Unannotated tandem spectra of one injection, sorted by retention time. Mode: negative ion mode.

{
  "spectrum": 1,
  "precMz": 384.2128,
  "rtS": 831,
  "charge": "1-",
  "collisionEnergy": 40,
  "mzs": [59.0141,60.0174,147.8238,198.0172,235.9738,324.1941,331.3323],
  "intensities": [999,121,51,57,77,82,66]
}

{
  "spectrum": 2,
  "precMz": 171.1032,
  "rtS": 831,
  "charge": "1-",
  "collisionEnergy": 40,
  "mzs": [114.9338,171.1031],
  "intensities": [50,999]
}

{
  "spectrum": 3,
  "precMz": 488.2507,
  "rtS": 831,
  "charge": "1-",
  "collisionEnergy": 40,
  "mzs": [63.0577,130.0176,131.0139,132.1494,166.9348,302.2742,302.3145,445.6791,488.2498],
  "intensities": [281,752,608,279,333,487,648,286,999]
}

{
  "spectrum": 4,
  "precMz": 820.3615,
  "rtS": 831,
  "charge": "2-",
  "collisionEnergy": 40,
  "mzs": [142.0509,255.2329,281.2504,282.2527,290.0884,359.2072,674.8008,745.5618,746.5623,1350.6143],
  "intensities": [297,555,452,317,999,228,419,444,549,283]
}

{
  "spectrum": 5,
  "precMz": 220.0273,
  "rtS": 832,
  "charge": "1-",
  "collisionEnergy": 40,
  "mzs": [70.0793,87.0063,88.0060,89.0023,117.9289,143.9252,176.0196,202.0167,202.8511,220.0272],
  "intensities": [16,19,50,61,21,38,22,29,26,999]
}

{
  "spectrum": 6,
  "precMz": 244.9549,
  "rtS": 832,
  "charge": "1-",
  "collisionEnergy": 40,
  "mzs": [142.9253,143.9252,244.9551],
  "intensities": [999,76,501]
}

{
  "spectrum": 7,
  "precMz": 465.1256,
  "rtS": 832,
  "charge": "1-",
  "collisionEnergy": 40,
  "mzs": [55.0708,59.0139,109.1245,116.9287,172.8761,214.1932,227.8406,302.2937,421.1174,465.1263],
  "intensities": [151,213,152,644,152,172,159,425,453,999]
}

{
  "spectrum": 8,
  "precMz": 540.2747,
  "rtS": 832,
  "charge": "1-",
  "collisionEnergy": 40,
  "mzs": [78.9595,196.0384,302.2736,302.3122,540.2778],
  "intensities": [433,457,999,920,786]
}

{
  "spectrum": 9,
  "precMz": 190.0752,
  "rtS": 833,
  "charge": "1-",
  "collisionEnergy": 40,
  "mzs": [58.4909,125.5636,158.0492],
  "intensities": [598,589,999]
}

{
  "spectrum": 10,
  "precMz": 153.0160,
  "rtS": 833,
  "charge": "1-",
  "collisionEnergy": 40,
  "mzs": [59.7359,95.1916,133.0097,145.4240,149.1288,153.0152],
  "intensities": [43,44,999,55,57,223]
}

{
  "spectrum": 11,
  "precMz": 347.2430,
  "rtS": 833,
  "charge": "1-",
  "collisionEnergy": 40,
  "mzs": [142.9252,208.1357,302.3102],
  "intensities": [591,548,999]
}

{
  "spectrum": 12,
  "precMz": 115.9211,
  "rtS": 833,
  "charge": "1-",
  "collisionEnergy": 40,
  "mzs": [99.9261,115.9210],
  "intensities": [399,999]
}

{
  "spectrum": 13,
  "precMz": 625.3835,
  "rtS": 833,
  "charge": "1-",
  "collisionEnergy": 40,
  "mzs": [223.0367,283.0381,302.2968,363.1505,381.1601,477.9823,625.3795],
  "intensities": [53,58,121,285,999,68,208]
}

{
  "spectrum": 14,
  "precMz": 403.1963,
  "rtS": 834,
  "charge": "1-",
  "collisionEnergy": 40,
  "mzs": [55.0166,65.0406,76.9702,247.2375,285.7844,302.2982,303.1809,305.1614,321.1926,403.1960],
  "intensities": [105,104,221,122,128,142,309,136,999,186]
}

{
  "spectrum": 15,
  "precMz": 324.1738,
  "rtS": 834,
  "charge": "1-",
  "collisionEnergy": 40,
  "mzs": [76.9703,78.9670,165.8448,202.9647,302.2984,306.1587],
  "intensities": [238,282,120,140,245,999]
}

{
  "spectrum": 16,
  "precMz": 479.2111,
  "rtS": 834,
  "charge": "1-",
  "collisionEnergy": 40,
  "mzs": [89.0927,116.9295,234.9881,290.1453,302.2805,305.8444,479.2125],
  "intensities": [157,167,195,179,160,169,999]
}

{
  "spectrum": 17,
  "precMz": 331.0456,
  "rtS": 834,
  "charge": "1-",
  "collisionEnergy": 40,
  "mzs": [54.0716,68.9193,112.8421,142.9253,290.0885,302.2775,302.3091,310.0736,313.0366,314.2769],
  "intensities": [377,424,327,999,384,651,580,367,580,395]
}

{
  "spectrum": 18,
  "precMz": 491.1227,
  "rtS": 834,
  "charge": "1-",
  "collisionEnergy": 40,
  "mzs": [142.9252,302.2692,302.3087,491.1174],
  "intensities": [326,473,599,999]
}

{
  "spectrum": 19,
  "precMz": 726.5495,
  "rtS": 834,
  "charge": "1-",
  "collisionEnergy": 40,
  "mzs": [278.0295,281.2503,378.9839,726.5515],
  "intensities": [206,999,205,240]
}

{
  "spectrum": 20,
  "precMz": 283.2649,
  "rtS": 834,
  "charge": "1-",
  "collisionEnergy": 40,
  "mzs": [265.2219,283.2649],
  "intensities": [5,999]
}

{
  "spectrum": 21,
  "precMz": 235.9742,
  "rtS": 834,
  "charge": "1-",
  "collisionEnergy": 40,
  "mzs": [59.0140,191.9844,235.9743],
  "intensities": [999,64,49]
}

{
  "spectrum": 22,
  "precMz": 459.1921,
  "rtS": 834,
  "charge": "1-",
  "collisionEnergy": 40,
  "mzs": [154.9475,205.9919,214.9140,270.9224,303.1316,399.1706,423.1155],
  "intensities": [999,115,130,117,124,291,161]
}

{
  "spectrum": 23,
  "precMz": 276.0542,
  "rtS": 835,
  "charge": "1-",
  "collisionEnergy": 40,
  "mzs": [126.1083,130.0176,131.0141,142.9251,143.9272,144.0341,145.0295,232.0465,258.0438,276.0554],
  "intensities": [124,969,999,152,142,495,374,364,139,523]
}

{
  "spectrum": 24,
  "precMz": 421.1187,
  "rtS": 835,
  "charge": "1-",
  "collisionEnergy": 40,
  "mzs": [99.9260,177.9039,233.9118,234.9194,236.8613,236.8991,237.8698,251.9231,261.9437,421.1188],
  "intensities": [101,81,136,143,157,94,175,298,83,999]
}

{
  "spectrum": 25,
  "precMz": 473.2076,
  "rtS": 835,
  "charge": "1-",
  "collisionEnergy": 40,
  "mzs": [82.0162,153.8744,163.1624],
  "intensities": [999,923,912]
}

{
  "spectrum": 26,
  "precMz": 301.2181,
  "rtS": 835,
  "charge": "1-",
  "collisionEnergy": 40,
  "mzs": [59.0140,134.9357,199.8513,200.8523,257.2292,301.2160],
  "intensities": [400,290,999,674,676,759]
}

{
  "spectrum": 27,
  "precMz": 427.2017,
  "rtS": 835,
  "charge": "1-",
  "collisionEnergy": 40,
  "mzs": [154.9483,168.9639,182.9794,209.7870,252.7273,302.2870,363.1505,395.1749,427.1999],
  "intensities": [164,618,999,105,94,98,108,151,276]
}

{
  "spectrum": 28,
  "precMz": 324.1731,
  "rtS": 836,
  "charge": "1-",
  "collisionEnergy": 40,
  "mzs": [68.9148,76.9703,78.9672,78.9745,94.9805,288.1533,302.2698,302.3052,306.1648,324.1745],
  "intensities": [105,273,263,128,110,237,138,175,999,877]
}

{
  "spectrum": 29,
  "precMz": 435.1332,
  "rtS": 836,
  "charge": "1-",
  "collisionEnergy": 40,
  "mzs": [56.8891,172.9342,237.8703,289.9198,302.2960,435.1335],
  "intensities": [243,292,265,264,809,999]
}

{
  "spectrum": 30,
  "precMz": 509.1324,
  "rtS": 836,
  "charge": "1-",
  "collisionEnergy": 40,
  "mzs": [116.9290,149.1165,302.2888],
  "intensities": [999,244,673]
}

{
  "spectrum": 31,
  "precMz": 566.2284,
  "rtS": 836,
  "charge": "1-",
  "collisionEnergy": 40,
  "mzs": [101.9467,114.9854,252.2140,332.1224,509.6703],
  "intensities": [992,815,836,999,852]
}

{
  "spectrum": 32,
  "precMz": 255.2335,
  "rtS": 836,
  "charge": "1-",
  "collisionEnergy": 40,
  "mzs": [255.1714,255.2336,255.3120],
  "intensities": [11,999,8]
}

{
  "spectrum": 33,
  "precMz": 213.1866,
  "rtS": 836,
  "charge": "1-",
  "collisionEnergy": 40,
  "mzs": [131.0140,213.1865],
  "intensities": [15,999]
}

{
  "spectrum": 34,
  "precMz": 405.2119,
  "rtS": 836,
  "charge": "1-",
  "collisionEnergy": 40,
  "mzs": [62.9905,196.8589,302.2835,323.1900,391.1956,405.2131],
  "intensities": [406,472,847,743,704,999]
}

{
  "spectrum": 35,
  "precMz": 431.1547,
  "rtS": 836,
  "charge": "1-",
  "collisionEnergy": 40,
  "mzs": [59.0140,61.9289,116.9289,142.9248,152.8997,160.9360,343.1402,387.1498,431.1544],
  "intensities": [144,144,999,731,161,553,263,313,362]
}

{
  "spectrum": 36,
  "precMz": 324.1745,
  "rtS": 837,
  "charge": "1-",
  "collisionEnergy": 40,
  "mzs": [76.9704,78.9672,119.1506,152.9695,288.1540,302.3020,306.1602,320.1844,324.1769],
  "intensities": [210,136,101,98,173,314,999,97,638]
}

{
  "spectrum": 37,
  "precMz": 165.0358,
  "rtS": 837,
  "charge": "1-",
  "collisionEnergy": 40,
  "mzs": [118.9248,145.0301,146.0295,149.0108,149.0227],
  "intensities": [402,750,220,999,203]
}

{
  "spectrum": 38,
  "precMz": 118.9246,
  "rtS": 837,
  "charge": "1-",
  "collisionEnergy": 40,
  "mzs": [99.9261,101.9242,118.9246],
  "intensities": [23,34,999]
}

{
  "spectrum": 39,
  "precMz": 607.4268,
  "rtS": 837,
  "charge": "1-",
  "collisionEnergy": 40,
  "mzs": [59.0141,80.9652,105.1048,145.1751,302.3018,303.1823,547.4081],
  "intensities": [999,98,75,93,377,187,542]
}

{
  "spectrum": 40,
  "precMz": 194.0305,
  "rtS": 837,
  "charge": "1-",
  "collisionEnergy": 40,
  "mzs": [52.5297,59.9539,61.1094,76.8022,79.1767,101.4025,131.0152,151.2328],
  "intensities": [739,685,650,696,648,738,999,624]
}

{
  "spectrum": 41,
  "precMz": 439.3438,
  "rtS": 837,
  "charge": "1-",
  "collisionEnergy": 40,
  "mzs": [121.9782,141.9261,238.0477,302.2742,302.3088,323.2594,439.3438],
  "intensities": [314,270,280,390,503,457,999]
}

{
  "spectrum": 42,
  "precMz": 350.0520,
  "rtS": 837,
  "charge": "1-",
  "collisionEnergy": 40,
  "mzs": [50.5780,51.8713,57.2182,68.3067,87.7114,191.5987,208.5642,218.0318,302.2713,302.3067],
  "intensities": [499,395,414,501,455,549,521,657,566,999]
}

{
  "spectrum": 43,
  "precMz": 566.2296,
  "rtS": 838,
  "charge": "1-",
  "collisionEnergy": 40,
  "mzs": [51.5325,58.6641,70.2402,85.2839,111.2555,115.8560,234.5935,266.2245,367.1508],
  "intensities": [757,892,901,988,901,803,999,898,928]
}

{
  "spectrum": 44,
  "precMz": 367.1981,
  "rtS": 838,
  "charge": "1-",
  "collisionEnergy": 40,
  "mzs": [188.2401,292.7442,304.1893,348.9984,367.1946],
  "intensities": [903,999,879,887,906]
}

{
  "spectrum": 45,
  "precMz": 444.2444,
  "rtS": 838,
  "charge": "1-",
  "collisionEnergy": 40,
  "mzs": [50.0481,171.2094,302.2744,370.9027,444.2432],
  "intensities": [71,82,175,88,999]
}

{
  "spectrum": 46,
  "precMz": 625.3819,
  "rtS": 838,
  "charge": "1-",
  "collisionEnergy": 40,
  "mzs": [66.0011,302.2706,363.1510,365.1254,381.1604,475.5576,625.3782],
  "intensities": [47,50,267,104,999,58,160]
}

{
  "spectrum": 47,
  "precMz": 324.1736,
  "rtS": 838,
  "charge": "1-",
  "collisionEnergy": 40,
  "mzs": [57.0773,76.9703,77.9699,78.9672,153.9690,288.1516,302.2844,304.1854,306.1581,324.1753],
  "intensities": [93,202,111,220,128,212,157,124,999,764]
}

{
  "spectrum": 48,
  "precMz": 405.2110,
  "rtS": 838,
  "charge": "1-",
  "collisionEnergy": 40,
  "mzs": [103.1386,208.8313,302.2928,323.1920,391.1981,405.2147],
  "intensities": [396,413,999,677,658,995]
}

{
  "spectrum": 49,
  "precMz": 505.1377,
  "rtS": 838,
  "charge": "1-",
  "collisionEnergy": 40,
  "mzs": [72.0647,128.0244,149.1301,190.0056,302.3008,505.1383],
  "intensities": [444,306,519,370,999,607]
}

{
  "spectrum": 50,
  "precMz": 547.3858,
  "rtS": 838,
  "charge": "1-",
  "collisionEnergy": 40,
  "mzs": [63.9345,101.1350,137.0967,171.1271,187.9912,202.9444,210.2138,225.1858,302.2852,303.1817],
  "intensities": [166,197,170,159,171,163,151,329,345,999]
}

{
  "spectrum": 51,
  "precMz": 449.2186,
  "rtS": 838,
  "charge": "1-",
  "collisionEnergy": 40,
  "mzs": [101.1360,136.8684,142.8381,204.8433,208.7557,302.2738,302.3094,360.8666,399.9775,449.2189],
  "intensities": [408,404,380,376,457,522,720,389,353,999]
}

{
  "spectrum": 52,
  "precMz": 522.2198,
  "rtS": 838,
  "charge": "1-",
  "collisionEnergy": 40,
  "mzs": [77.1078,116.9295,151.9063,329.1996,504.2094],
  "intensities": [496,527,483,430,999]
}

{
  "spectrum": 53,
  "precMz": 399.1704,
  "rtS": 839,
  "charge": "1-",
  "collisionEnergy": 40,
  "mzs": [154.9478,172.9583,399.1704],
  "intensities": [999,78,97]
}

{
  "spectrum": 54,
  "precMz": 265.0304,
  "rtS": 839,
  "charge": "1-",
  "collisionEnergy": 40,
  "mzs": [96.9605,127.0329,130.0889,131.0145,133.0095,142.9257,172.9639,221.0240,247.0188,265.0327],
  "intensities": [157,55,56,204,999,58,54,273,79,255]
}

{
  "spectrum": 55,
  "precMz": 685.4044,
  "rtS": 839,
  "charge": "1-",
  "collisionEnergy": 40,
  "mzs": [77.9005,109.0180,266.0350,302.3040,363.1483,381.1606,625.3791],
  "intensities": [175,139,199,209,337,999,459]
}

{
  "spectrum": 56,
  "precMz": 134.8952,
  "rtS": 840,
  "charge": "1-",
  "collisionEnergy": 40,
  "mzs": [64.9455,99.9262,120.9774,134.8950],
  "intensities": [5,56,13,999]
}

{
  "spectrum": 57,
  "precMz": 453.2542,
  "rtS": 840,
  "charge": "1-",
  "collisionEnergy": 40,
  "mzs": [59.0141,104.1391,268.2757,302.2970,324.0216],
  "intensities": [999,220,178,424,185]
}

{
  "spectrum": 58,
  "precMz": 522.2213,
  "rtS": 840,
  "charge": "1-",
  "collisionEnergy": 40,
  "mzs": [92.0009,132.0297,409.2081,504.2072],
  "intensities": [346,386,468,999]
}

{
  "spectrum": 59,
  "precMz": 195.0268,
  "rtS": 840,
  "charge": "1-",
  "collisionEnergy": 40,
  "mzs": [55.0283,115.8708,116.9288,131.0146,132.0125,172.9599,175.0238,176.8951,177.0189],
  "intensities": [418,428,465,637,999,503,510,742,550]
}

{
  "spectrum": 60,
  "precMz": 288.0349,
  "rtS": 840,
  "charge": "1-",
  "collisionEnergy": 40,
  "mzs": [56.4958,70.9447,114.0140,126.8169,142.3371,149.7602,288.0351],
  "intensities": [144,155,147,144,137,126,999]
}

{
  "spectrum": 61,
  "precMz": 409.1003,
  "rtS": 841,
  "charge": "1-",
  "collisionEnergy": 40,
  "mzs": [59.0139,97.9316,100.9339,115.9211,116.9289,180.8909,329.1427,409.1003],
  "intensities": [40,78,41,605,999,684,69,147]
}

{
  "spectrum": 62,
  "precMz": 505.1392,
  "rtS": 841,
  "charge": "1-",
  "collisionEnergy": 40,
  "mzs": [72.0447,114.0670,119.8833,299.1558,302.3126,505.1394],
  "intensities": [318,370,353,385,749,999]
}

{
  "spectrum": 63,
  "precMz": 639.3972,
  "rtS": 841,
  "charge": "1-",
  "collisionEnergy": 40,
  "mzs": [302.2780,302.3120,363.1503,366.0063,395.1753],
  "intensities": [328,205,391,178,999]
}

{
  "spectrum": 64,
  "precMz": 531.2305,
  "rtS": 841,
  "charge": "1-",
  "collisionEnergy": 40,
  "mzs": [65.8764,75.7959,87.7695,159.0044,202.5006],
  "intensities": [999,864,966,993,872]
}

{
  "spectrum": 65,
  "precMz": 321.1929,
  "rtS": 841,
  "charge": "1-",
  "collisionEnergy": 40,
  "mzs": [74.9910,76.9703,94.9809,134.9943,150.9893,152.9685,287.1514,303.1822,305.1614,321.1928],
  "intensities": [38,438,82,40,87,39,60,430,70,999]
}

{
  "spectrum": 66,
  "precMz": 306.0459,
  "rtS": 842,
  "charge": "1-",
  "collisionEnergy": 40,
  "mzs": [130.0179,131.0143,174.0244,175.0209,185.7830,244.0271,262.0384,288.0350,306.0471],
  "intensities": [140,299,821,823,93,126,148,999,237]
}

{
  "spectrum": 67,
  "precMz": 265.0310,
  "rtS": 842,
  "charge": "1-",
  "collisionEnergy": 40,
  "mzs": [96.9605,109.1483,131.0138,132.0128,133.0096,133.0808,221.0240,265.0316],
  "intensities": [141,66,234,73,999,68,262,276]
}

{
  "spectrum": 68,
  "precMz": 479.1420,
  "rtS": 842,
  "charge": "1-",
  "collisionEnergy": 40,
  "mzs": [116.9289,128.1344,284.9347,302.3015,421.1162,479.1391],
  "intensities": [849,335,393,999,421,949]
}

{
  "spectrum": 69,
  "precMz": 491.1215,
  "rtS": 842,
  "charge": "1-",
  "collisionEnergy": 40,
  "mzs": [133.0114,243.7327,302.2854,311.1687,311.9829,467.5658,491.1203],
  "intensities": [262,241,999,432,270,245,858]
}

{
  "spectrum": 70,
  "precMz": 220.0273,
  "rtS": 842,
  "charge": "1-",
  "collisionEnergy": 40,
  "mzs": [50.9970,53.0717,87.0065,88.0063,89.0024,117.9289,143.9254,202.0167,202.8505,220.0272],
  "intensities": [19,17,25,28,95,29,45,21,22,999]
}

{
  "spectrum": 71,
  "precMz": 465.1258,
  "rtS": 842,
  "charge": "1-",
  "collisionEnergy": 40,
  "mzs": [115.9214,116.9288,130.9449,142.9260,233.9122,251.9217,302.2774,311.1699,421.1241,465.1239],
  "intensities": [968,996,454,195,191,303,219,300,548,999]
}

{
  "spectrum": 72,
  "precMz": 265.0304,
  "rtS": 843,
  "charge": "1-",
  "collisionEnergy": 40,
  "mzs": [50.9758,59.0140,96.9602,131.0143,133.0095,142.9251,221.0226,247.0202,265.0304],
  "intensities": [60,67,175,213,999,100,293,75,295]
}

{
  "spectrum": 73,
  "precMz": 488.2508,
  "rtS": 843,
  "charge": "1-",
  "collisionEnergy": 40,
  "mzs": [130.0172,131.0142,183.0124,302.2869,311.1689,312.1731,355.1426,357.2271,395.7192,488.2462],
  "intensities": [382,274,415,455,999,147,153,146,142,718]
}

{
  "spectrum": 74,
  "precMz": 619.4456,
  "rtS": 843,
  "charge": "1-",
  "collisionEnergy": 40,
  "mzs": [72.1139,80.9678,122.2214,297.2443,302.2865,427.5835],
  "intensities": [168,225,169,999,610,189]
}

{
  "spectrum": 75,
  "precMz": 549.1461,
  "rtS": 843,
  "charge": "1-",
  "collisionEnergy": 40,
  "mzs": [76.9576,130.9034,142.9251,178.2220,302.3030,304.1827,320.8927,474.7477,549.1412],
  "intensities": [228,248,999,252,487,598,275,249,386]
}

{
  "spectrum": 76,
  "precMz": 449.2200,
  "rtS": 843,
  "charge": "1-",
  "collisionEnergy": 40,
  "mzs": [57.7118,84.5961,88.5764,92.8493,153.6205,179.6794,187.9966,449.2187],
  "intensities": [428,468,442,475,421,407,449,999]
}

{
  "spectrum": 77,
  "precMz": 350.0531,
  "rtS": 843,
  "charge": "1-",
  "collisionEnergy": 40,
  "mzs": [69.9912,80.9684,93.0559],
  "intensities": [999,897,998]
}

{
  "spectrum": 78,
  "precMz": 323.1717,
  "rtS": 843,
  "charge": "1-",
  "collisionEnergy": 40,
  "mzs": [76.9703,78.9672,136.9740,152.9688,152.9866,183.0128,287.1509,303.1826,305.1576,323.1729],
  "intensities": [255,165,69,150,59,59,183,66,999,576]
}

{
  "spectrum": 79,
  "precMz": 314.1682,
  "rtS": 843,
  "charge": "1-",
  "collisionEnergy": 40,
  "mzs": [66.9960,116.9285,129.0656,144.9872,184.0156,185.0074,186.0109,302.2880,314.1696],
  "intensities": [16,29,17,17,17,222,197,52,999]
}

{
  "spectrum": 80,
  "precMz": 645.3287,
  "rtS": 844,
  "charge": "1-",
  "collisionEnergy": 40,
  "mzs": [135.9347,183.0129,298.2022,302.2893,311.1693,629.2839,645.3195],
  "intensities": [45,252,41,123,999,42,135]
}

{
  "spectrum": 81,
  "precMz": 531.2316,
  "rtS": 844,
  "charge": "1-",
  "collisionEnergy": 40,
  "mzs": [67.9778,94.9397,97.0991,194.1460],
  "intensities": [882,865,980,999]
}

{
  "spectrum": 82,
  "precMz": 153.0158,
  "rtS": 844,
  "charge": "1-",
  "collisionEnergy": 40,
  "mzs": [64.9586,80.9955,133.0095,153.0155],
  "intensities": [47,54,999,207]
}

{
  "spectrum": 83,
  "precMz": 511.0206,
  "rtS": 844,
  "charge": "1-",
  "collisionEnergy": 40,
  "mzs": [116.9288,145.1032,154.0885,199.8516,220.8989,260.9598,311.1704,354.3609,484.3614],
  "intensities": [733,812,634,974,668,693,999,739,836]
}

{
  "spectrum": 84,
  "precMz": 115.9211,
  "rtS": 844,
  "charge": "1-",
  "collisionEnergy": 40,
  "mzs": [99.9261,115.9210],
  "intensities": [393,999]
}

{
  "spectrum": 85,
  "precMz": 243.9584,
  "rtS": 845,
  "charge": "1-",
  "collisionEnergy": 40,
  "mzs": [141.9290,142.9253,143.9249,243.9588],
  "intensities": [286,999,59,386]
}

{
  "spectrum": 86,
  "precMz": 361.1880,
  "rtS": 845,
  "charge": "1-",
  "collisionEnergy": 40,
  "mzs": [94.5579,112.2258],
  "intensities": [922,999]
}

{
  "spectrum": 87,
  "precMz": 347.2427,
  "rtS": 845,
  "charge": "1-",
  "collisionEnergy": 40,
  "mzs": [59.0140,79.0076,99.9264,113.1208,204.8127,218.9756,223.0300],
  "intensities": [236,192,999,192,205,284,218]
}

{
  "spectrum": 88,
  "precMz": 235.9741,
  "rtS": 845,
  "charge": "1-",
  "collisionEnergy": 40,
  "mzs": [59.0140,191.9845,235.9739],
  "intensities": [999,90,54]
}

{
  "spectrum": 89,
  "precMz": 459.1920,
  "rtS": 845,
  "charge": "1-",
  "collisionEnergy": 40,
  "mzs": [154.9478,164.8200,214.9153,242.9376,299.2752,302.2888,399.1684],
  "intensities": [999,106,153,115,144,148,419]
}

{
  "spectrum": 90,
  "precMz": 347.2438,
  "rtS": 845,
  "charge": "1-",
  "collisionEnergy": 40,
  "mzs": [59.0137,99.9262,302.2981,304.7575],
  "intensities": [419,999,574,324]
}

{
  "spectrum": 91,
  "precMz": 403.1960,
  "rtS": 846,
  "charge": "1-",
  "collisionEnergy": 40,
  "mzs": [75.8877,76.9703,302.2776,302.3109,303.1823,321.1931],
  "intensities": [100,272,196,199,335,999]
}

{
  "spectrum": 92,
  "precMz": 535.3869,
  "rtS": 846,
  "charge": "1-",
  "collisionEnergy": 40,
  "mzs": [65.0222,106.0236,142.9257,213.1865,302.2812,318.9044,351.7751],
  "intensities": [186,173,999,645,292,178,203]
}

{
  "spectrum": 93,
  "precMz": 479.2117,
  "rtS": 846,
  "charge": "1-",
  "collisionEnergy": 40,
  "mzs": [112.9194,116.9285,234.9897,238.1229,435.1330,479.2112],
  "intensities": [105,283,225,120,148,999]
}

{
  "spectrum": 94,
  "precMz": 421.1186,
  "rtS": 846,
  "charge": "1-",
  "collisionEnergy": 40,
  "mzs": [99.9261,233.9113,234.9191,236.8625,237.8701,251.9221,261.9434,302.3071,406.0940,421.1183],
  "intensities": [78,157,103,121,218,264,99,54,104,999]
}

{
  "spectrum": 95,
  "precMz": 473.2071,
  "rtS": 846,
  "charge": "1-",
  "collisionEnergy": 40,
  "mzs": [250.9467,302.2880,324.0961,405.3888,423.1182],
  "intensities": [333,999,302,337,506]
}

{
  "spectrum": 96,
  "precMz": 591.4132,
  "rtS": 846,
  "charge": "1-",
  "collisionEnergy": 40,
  "mzs": [101.1392,163.0790,269.2145,302.2941],
  "intensities": [183,193,999,226]
}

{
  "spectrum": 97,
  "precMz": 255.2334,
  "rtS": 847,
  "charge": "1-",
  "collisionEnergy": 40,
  "mzs": [198.1295,255.2337],
  "intensities": [6,999]
}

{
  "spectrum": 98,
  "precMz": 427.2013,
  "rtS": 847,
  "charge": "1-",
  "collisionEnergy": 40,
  "mzs": [130.9104,154.9483,168.9634,182.9791,189.9801,302.2989,331.6551,363.1301,395.1755,427.2007],
  "intensities": [67,100,567,999,67,140,67,117,240,273]
}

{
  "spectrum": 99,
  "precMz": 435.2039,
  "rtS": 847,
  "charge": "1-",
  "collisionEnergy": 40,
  "mzs": [50.9637,80.9642,96.9604,161.9128,252.7581,353.2011,405.1167,435.2045],
  "intensities": [86,104,606,97,98,999,130,500]
}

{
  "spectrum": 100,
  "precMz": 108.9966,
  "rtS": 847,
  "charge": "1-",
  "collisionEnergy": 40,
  "mzs": [60.9754,76.9703,90.9860,94.9808,108.9964],
  "intensities": [52,999,81,304,350]
}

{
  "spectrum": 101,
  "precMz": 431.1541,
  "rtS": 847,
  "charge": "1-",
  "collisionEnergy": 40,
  "mzs": [59.0141,116.9287,142.9257,160.9362,177.9044,302.2752,302.3155,343.1410,387.1495,431.1525],
  "intensities": [257,999,810,773,156,364,234,317,305,487]
}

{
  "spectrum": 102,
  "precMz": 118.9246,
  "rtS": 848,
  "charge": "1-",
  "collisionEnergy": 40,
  "mzs": [60.0748,87.0492,99.9262,101.9240,101.9310,116.9663,118.9246],
  "intensities": [6,5,22,31,7,6,999]
}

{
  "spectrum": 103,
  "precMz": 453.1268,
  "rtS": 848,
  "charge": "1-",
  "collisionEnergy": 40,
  "mzs": [59.0141,115.9210,116.9289,180.8909,373.1711,453.1289],
  "intensities": [64,562,999,639,55,63]
}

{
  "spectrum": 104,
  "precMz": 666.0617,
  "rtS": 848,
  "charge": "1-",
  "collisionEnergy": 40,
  "mzs": [302.3021,349.8613,494.0954,662.9161,666.0590],
  "intensities": [205,102,146,118,999]
}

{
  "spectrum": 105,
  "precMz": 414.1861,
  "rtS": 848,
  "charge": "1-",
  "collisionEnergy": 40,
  "mzs": [100.9267,154.9473,155.9473,168.9633,169.9629,186.9734,302.2778,348.1327,382.1606,414.1876],
  "intensities": [49,195,123,999,447,70,55,56,80,229]
}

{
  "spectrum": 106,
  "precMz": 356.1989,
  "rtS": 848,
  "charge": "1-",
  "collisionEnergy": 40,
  "mzs": [96.9602,98.9562,98.9644,290.0246,302.2777,302.3111,314.1355,356.2021],
  "intensities": [80,416,155,64,111,111,68,999]
}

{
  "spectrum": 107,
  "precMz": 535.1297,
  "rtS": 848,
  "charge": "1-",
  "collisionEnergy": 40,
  "mzs": [109.9419,142.9255,208.8129,302.2741,302.3106,338.9115,397.0219,414.7689,509.4720,535.1241],
  "intensities": [388,999,372,631,496,349,326,406,388,371]
}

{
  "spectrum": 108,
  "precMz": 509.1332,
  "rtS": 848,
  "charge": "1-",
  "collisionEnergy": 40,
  "mzs": [116.9292,285.9240,323.8028,358.2519,459.5536],
  "intensities": [999,195,157,153,179]
}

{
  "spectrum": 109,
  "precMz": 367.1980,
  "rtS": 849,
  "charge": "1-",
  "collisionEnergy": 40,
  "mzs": [53.4825,56.5933,73.1980,114.1760,191.6457,300.1297,302.2841],
  "intensities": [604,630,616,733,699,735,999]
}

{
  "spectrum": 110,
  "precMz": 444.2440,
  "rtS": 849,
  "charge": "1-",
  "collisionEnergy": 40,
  "mzs": [133.1216,177.9024,299.2282,300.9743,444.2438],
  "intensities": [67,75,77,78,999]
}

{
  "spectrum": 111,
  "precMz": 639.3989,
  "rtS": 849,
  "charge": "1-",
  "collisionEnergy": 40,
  "mzs": [62.9673,100.9533,125.8439,302.2981,363.1480,379.1408,395.1756,504.7047,639.4016],
  "intensities": [138,149,119,408,411,148,999,143,319]
}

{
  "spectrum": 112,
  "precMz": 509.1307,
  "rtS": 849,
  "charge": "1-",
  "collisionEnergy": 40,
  "mzs": [116.9288,238.8708,302.2762,302.3110,443.3252],
  "intensities": [999,161,333,284,184]
}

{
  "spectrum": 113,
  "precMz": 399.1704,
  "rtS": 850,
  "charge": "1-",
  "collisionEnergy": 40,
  "mzs": [98.9564,154.9478,172.9584,399.1696],
  "intensities": [63,999,71,108]
}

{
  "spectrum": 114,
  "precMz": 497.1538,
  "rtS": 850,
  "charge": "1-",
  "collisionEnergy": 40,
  "mzs": [99.9262,100.9339,115.9211,116.9289,180.8911,239.9072,243.8645,417.1963,437.1341,497.1508],
  "intensities": [55,53,563,999,711,47,47,86,270,76]
}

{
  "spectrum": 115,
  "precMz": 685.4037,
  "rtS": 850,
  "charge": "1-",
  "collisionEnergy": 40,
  "mzs": [65.0734,302.2856,314.8341,363.1479,381.1595,625.3778],
  "intensities": [114,469,140,268,999,445]
}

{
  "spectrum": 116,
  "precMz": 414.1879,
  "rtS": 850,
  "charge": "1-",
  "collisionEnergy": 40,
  "mzs": [101.1321,154.9474,155.9475,168.9634,169.9631,186.9746,302.2982,364.1525,382.1631,414.1882],
  "intensities": [57,256,123,999,581,106,89,52,92,188]
}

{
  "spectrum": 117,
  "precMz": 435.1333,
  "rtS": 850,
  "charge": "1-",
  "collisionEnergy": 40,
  "mzs": [237.8700,256.0136,265.9370,405.1210,420.1098,435.1328],
  "intensities": [284,129,132,127,117,999]
}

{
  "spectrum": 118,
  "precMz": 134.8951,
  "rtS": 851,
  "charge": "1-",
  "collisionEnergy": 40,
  "mzs": [53.0559,73.0732,99.9262,117.9191,134.8951],
  "intensities": [6,6,55,6,999]
}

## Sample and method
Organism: Mus musculus
Acquired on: Thermo Q Exactive HF hybrid Orbitrap
This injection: strain: FVB129 (wild-type control for FMR1); genotype: wild type; material: anterior cingulate cortex; sample source: Anterior Cingulate Cortex; treatment: WT; chromatography: Reversed phase; Thermo Hypersil GOLD aQ (100 x 2.1mm,1.9um)
Dataset: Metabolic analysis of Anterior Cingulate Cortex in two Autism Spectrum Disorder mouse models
